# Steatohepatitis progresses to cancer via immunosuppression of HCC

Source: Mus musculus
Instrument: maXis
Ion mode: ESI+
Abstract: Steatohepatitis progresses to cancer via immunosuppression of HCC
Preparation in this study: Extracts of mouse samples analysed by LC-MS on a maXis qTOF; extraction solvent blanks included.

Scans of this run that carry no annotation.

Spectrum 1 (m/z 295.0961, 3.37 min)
295.097:999 293.183:197 99.084:187 268.106:167 239.109:164 267.103:157 231.080:154 235.000:140 275.118:117 279.239:117 110.075:110 259.081:110 277.175:107 282.162:107 210.053:100 151.073:97 242.094:97 117.032:94 120.078:94 135.082:94 198.114:94 144.085:90 153.016:90 196.096:90 211.081:90 86.094:87 184.071:87 232.101:87 248.992:87 274.102:87 109.101:84 204.062:84 226.171:84 258.111:84 129.160:80 171.068:80

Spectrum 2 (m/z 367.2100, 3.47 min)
367.208:999 365.201:462 168.099:243 358.153:227 231.084:211 289.092:211 203.110:183 81.035:163 160.050:159 221.867:159 331.152:159 365.159:159 343.660:151 365.107:143 120.088:139 225.061:139 317.215:139 132.079:135 248.174:135 251.150:135 337.216:135 173.071:131 173.097:131 202.207:131 152.059:127 198.081:127 202.123:127 208.109:127 303.151:127 181.079:123 226.103:123 353.096:123 149.044:119 272.081:119 336.147:119 121.092:115

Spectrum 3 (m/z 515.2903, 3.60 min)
86.096:999 376.213:493 166.084:478 120.081:383 279.169:264 183.151:179 515.283:178 257.127:166 432.747:153 128.083:140 423.759:134 513.167:130 211.122:123 376.710:119 134.065:115 512.204:110 495.278:108 494.316:106 464.248:102 513.265:96 513.700:96 184.158:94 467.301:94 146.092:93 483.729:93 181.100:87 119.045:85 160.993:85 182.055:85 157.077:79 512.245:79 115.095:77 467.250:77 465.404:76 211.142:74 213.163:72

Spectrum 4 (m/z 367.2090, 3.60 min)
367.207:999 365.250:160 157.109:128 181.089:105 107.086:102 115.011:93 290.184:93 365.137:87 275.202:85 143.086:80 156.113:78 348.221:75 337.149:73 130.067:68 231.111:64 245.135:64 255.085:64 365.187:64 166.050:62 232.173:62 348.052:62 289.700:61 306.210:57 312.221:57 353.134:57 360.673:57 167.071:55 180.105:55 338.084:55 166.100:53 189.084:53 247.170:53 259.123:53 84.045:52 141.072:52 175.051:52

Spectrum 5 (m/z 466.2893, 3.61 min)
466.291:999 76.011:154 156.083:131 344.176:126 464.269:124 420.296:96 120.067:69 150.062:68 451.268:68 463.233:66 423.162:64 165.054:63 238.044:63 447.243:63 316.182:61 431.279:60 233.030:58 268.177:58 392.703:58 337.662:57 346.183:55 446.240:55 206.126:53 316.112:53 436.705:53 442.209:53 464.725:53 93.049:52 173.136:52 355.120:52 454.513:52 187.150:50 202.072:50 311.226:50 459.204:50 463.189:50

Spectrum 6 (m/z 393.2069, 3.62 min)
213.123:999 132.084:587 387.206:349 321.674:297 287.150:272 130.067:268 159.094:211 391.189:203 322.177:198 355.116:189 269.160:158 322.678:155 288.146:142 116.071:140 160.081:115 123.120:110 149.023:106 183.116:103 377.198:103 357.252:101 391.267:99 382.754:97 147.083:95 214.130:92 87.107:90 222.105:90 313.115:90 374.210:90 347.184:88 373.241:88 375.283:88 193.109:85 241.081:83 288.177:83 150.103:81 204.099:79

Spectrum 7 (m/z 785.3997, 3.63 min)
785.403:999 132.085:771 387.205:709 288.138:504 573.288:375 574.288:282 213.124:265 86.071:110 303.102:97 313.154:93 359.212:89 371.138:85 469.206:85 670.344:81 417.161:79 320.084:75 133.089:73 271.122:72 402.183:72 179.056:70 388.236:70 401.168:68 407.016:68 449.009:68 156.077:66 214.118:66 290.140:66 550.757:66 199.184:64 229.190:64 491.117:64 525.757:64 545.287:64 186.076:62 206.050:62 462.232:60

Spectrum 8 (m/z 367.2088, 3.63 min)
367.207:999 365.190:260 189.091:157 132.086:152 131.052:122 347.195:122 283.181:111 365.122:106 200.099:103 84.043:97 299.114:97 318.053:97 351.166:97 122.067:95 302.173:95 349.163:95 365.144:95 315.205:92 340.256:92 120.080:89 190.086:89 309.665:84 329.172:84 349.227:84 359.247:84 305.229:81 102.053:79 255.112:79 157.083:76 159.043:76 232.028:76 111.081:73 179.059:70 191.091:70 365.247:70 231.111:68

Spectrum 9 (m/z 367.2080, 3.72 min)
367.207:999 84.081:174 365.222:166 316.697:147 164.071:144 107.087:137 351.186:129 150.056:124 124.084:122 138.093:119 181.097:117 179.165:109 349.175:107 131.090:104 253.206:104 343.079:92 184.141:89 316.197:89 347.184:89 365.299:89 182.119:87 201.091:87 226.149:85 332.140:85 365.160:85 237.010:82 259.179:82 262.149:82 146.100:80 154.083:80 205.103:80 291.247:80 343.992:80 350.206:80 352.292:80 223.119:77

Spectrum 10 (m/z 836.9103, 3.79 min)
836.914:999 201.127:427 755.357:195 251.101:189 136.075:176 229.118:176 315.127:176 835.394:167 223.120:155 472.195:139 833.347:139 226.077:136 547.254:136 613.632:136 833.407:136 834.456:136 817.861:133 668.895:130 156.103:124 166.080:124 404.135:121 415.159:121 465.021:121 694.306:118 835.276:118 181.069:114 298.996:114 722.370:114 754.366:114 236.095:111 262.139:111 832.650:111 183.121:108 445.696:108 490.176:108 516.285:108

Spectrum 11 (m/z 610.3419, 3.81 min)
359.161:999 468.247:575 344.169:519 466.239:457 242.118:443 593.330:434 610.342:429 120.081:415 591.314:415 608.356:410 607.312:405 592.322:382 129.104:363 343.162:302 467.242:283 594.336:278 239.114:273 331.164:240 605.009:240 207.122:226 598.299:226 593.279:212 206.111:207 335.207:207 393.210:203 512.248:203 608.251:198 214.104:193 220.081:193 240.093:193 452.304:189 524.230:189 86.101:184 243.130:184 484.255:184 354.167:179

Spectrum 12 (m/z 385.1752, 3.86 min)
385.174:999 301.159:382 302.170:201 383.269:125 203.113:118 383.125:118 255.142:114 185.096:111 169.078:101 161.068:98 350.198:96 351.212:96 273.154:94 376.723:87 125.104:85 303.162:83 162.100:81 262.123:79 357.163:79 153.133:77 237.138:77 383.164:77 142.081:72 253.108:72 133.061:70 223.129:70 250.111:70 310.125:70 231.150:68 254.139:68 257.190:68 367.192:68 270.115:66 369.232:66 377.182:66 213.066:63

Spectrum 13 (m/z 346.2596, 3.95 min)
346.258:999 303.136:257 257.129:213 160.132:141 232.155:133 222.112:109 142.123:99 327.223:80 211.128:77 251.069:74 231.160:69 229.177:67 162.937:59 246.125:59 247.911:59 198.089:58 200.137:58 203.108:58 229.145:58 164.148:56 181.125:56 306.147:56 245.062:54 323.123:53 335.709:53 95.051:51 226.102:51 330.260:51 344.238:51 79.049:50 93.071:48 221.136:48 229.126:48 283.150:48 333.084:48 344.203:48

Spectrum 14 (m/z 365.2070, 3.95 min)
238.108:999 319.169:289 150.055:273 291.172:224 347.152:150 148.076:148 166.087:108 194.079:108 149.076:107 299.134:107 267.171:105 116.075:92 320.172:89 81.069:85 339.221:82 138.093:80 134.061:77 183.119:76 273.155:76 110.066:74 136.078:74 182.087:70 210.117:70 177.100:68 365.205:68 211.102:67 363.278:67 141.093:62 199.146:62 233.135:62 305.144:62 331.195:62 343.173:61 345.131:61 149.052:59 164.069:59

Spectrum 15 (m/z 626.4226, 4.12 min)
626.422:999 199.182:110 298.215:102 216.142:99 608.418:91 624.287:88 227.172:80 513.338:79 623.312:72 609.395:68 167.071:65 265.175:59 399.133:58 186.135:57 268.171:55 467.336:54 515.378:54 624.380:52 470.135:51 607.181:51 613.178:51 303.823:50 425.036:50 211.141:48 563.410:48 568.453:48 623.257:48 468.114:47 145.029:46 478.882:46 86.094:44 185.127:44 279.131:44 286.187:44 424.264:44 450.189:44

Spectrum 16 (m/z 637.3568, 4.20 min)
591.311:999 466.232:851 467.238:740 637.359:597 468.253:375 335.195:294 344.176:230 299.136:224 592.322:213 591.360:184 394.211:178 634.332:167 438.203:159 425.112:154 635.305:151 603.299:140 255.113:132 213.129:130 123.046:122 345.170:119 593.312:119 422.243:113 462.242:113 635.351:111 289.111:108 387.192:108 84.048:105 408.131:103 123.120:100 245.122:100 423.177:100 454.245:100 369.065:97 489.683:97 534.169:97 635.395:97

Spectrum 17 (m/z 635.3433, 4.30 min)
387.189:999 589.305:616 358.150:490 635.347:473 464.216:281 466.234:263 468.253:256 510.256:203 346.196:196 313.152:178 467.241:165 387.150:163 590.306:138 633.324:134 465.238:127 604.282:123 511.264:120 388.192:118 345.174:112 451.662:103 255.064:100 591.319:98 224.107:94 297.127:94 406.102:94 433.228:94 573.211:91 592.344:91 241.053:89 592.272:87 209.068:85 279.115:80 304.157:80 371.230:80 372.442:80 574.929:80

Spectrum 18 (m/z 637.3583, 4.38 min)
387.191:999 591.316:867 466.229:729 637.358:619 635.341:390 589.303:286 513.284:279 359.163:273 467.238:252 388.201:238 603.282:236 511.270:223 512.268:209 592.318:191 590.305:175 358.150:123 514.289:122 348.212:118 464.227:109 635.262:107 465.221:102 593.330:100 587.293:91 329.079:89 484.273:82 343.199:80 510.262:79 269.126:77 497.305:77 271.065:73 299.139:71 475.825:70 357.142:68 621.347:68 617.267:66 634.458:66

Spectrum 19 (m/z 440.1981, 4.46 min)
177.056:999 145.030:244 261.154:91 81.070:90 400.245:80 134.037:78 425.304:78 178.057:77 389.273:77 323.089:74 287.139:67 413.265:67 249.144:64 158.080:58 279.138:58 422.259:58 277.090:55 322.199:55 374.721:54 426.261:54 123.119:51 184.069:51 185.098:51 132.079:49 177.022:49 241.036:49 390.988:49 213.113:48 422.158:48 291.056:46 413.717:46 352.115:45 387.227:45 404.461:45 437.172:45 174.094:43

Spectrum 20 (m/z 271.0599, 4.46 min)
271.059:999 153.020:68 269.053:57 196.111:54 250.132:54 227.088:52 204.978:51 111.079:49 252.122:48 263.129:48 243.072:46 150.032:45 207.059:45 209.128:45 260.142:45 269.171:43 203.003:42 213.050:42 165.091:39 184.071:39 239.149:39 252.158:39 258.125:39 98.975:37 173.135:37 186.100:37 216.029:37 107.087:36 145.029:36 224.136:36 232.130:36 257.048:36 226.110:34 80.058:33 219.109:33 90.947:31

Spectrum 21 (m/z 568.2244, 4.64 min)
545.208:999 527.198:462 411.221:406 546.210:318 429.230:267 447.244:177 393.214:147 528.196:140 465.252:97 412.224:94 448.244:92 509.186:82 394.218:66 547.207:52 510.188:47 543.194:41 491.178:38 529.213:38 430.224:32 409.199:32 546.149:31

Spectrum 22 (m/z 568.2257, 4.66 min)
545.209:999 527.198:540 411.221:396 447.242:249 429.231:226 546.214:204 393.207:198 528.203:161 412.227:146 448.244:61 491.179:61 465.252:54 509.185:53 529.191:53 430.233:51 466.268:43 394.215:43 547.222:42 374.270:32 545.153:32 543.199:32 373.273:31

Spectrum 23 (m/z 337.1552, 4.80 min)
177.055:999 145.029:258 178.059:216 337.156:137 324.137:61 134.032:51 138.950:48 315.187:42 335.203:42 177.096:40 154.090:39 194.134:37 144.079:36 199.151:36 319.182:36 243.142:35 317.153:33 177.028:32 209.113:32 301.208:32 228.079:31 247.172:31 202.120:30 270.147:30

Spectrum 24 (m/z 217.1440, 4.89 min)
217.147:999 199.128:323 125.100:201 153.092:198 97.104:192 173.114:82 83.084:76 118.980:76 189.107:71 215.121:71 135.075:68 206.132:68 200.046:65 93.069:62 190.115:62 110.107:51 200.132:37

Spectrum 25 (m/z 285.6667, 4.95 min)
233.130:999 224.124:886 215.119:860 242.136:759 251.143:700 260.144:649 272.155:514 254.145:299 191.105:281 196.093:273 283.158:259 152.085:255 263.146:241 149.136:215 245.141:200 206.118:197 240.173:186 185.087:182 231.067:182 81.072:179 163.057:150 232.120:142 271.085:142 119.085:139 243.145:135 252.146:135 174.076:128 187.086:128 98.975:124 149.045:124 204.111:124 178.076:120 181.049:120 262.919:120

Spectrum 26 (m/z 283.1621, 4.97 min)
224.126:999 233.130:519 260.146:479 251.142:415 215.121:320 242.133:231 274.161:191 269.151:184 196.098:149 206.115:138 185.112:108 121.100:107 263.149:107 272.154:105 262.860:92 147.116:90 159.110:88 215.090:79 191.113:75 187.108:73 240.191:72 251.100:72 116.998:68 131.086:68 161.054:68 163.090:68 174.081:66 243.089:64 95.083:62 162.083:62 265.102:62 135.041:61 165.093:61 171.085:61 132.106:59 163.070:59

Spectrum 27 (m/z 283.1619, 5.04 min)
224.124:999 242.139:798 274.158:454 233.134:429 215.123:419 260.146:271 251.140:202 206.114:176 81.068:158 239.180:154 236.127:148 263.154:139 211.067:132 169.105:129 261.144:126 223.151:120 83.088:117 112.053:117 267.104:110 123.114:107 198.855:107 237.196:107 144.063:104 206.086:104 214.766:104 238.769:104 260.122:104 130.008:101 203.053:101 274.321:101 185.106:98 84.047:95 209.136:95 187.126:91 213.165:91 272.157:91

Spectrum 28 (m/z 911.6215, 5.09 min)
503.340:999 467.315:637 485.325:613 355.259:410 373.275:383 511.313:354 369.280:330 175.148:280 508.295:262 389.266:259 189.165:221 245.155:206 403.300:200 356.267:197 149.134:195 503.294:195 467.284:186 486.331:183 387.289:180 439.323:180 353.245:177 421.310:177 207.176:171 433.287:168 813.597:168 909.617:162 465.300:159 501.239:159 504.340:159 505.320:153 143.086:150 147.116:147 173.135:144 197.132:144 233.161:144 504.303:144

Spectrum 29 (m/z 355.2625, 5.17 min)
355.258:999 353.251:241 145.101:152 227.148:143 135.115:135 195.141:135 263.234:133 337.263:129 245.167:127 81.067:114 292.159:106 273.190:98 317.222:96 173.141:83 149.141:81 79.052:79 157.105:77 199.154:75 179.036:73 182.063:73 249.170:73 101.054:71 133.103:71 312.218:71 141.086:69 298.728:69 338.278:69 95.091:66 131.088:66 159.115:66 176.096:64 264.235:64 266.133:64 93.078:62 190.057:62 97.059:60

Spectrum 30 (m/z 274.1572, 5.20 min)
224.126:999 233.132:625 215.120:597 260.152:589 209.118:582 263.149:582 119.083:460 272.154:431 191.107:374 155.087:331 224.098:280 254.146:273 130.981:266 225.080:244 183.090:237 202.106:230 259.150:230 189.087:223 210.132:223 236.137:223 137.100:216 251.140:216 206.196:208 138.143:201 206.113:201 146.111:187 176.083:187 220.100:187 255.166:187 268.748:187 133.101:180 157.055:180 256.091:180 131.977:172 235.074:172
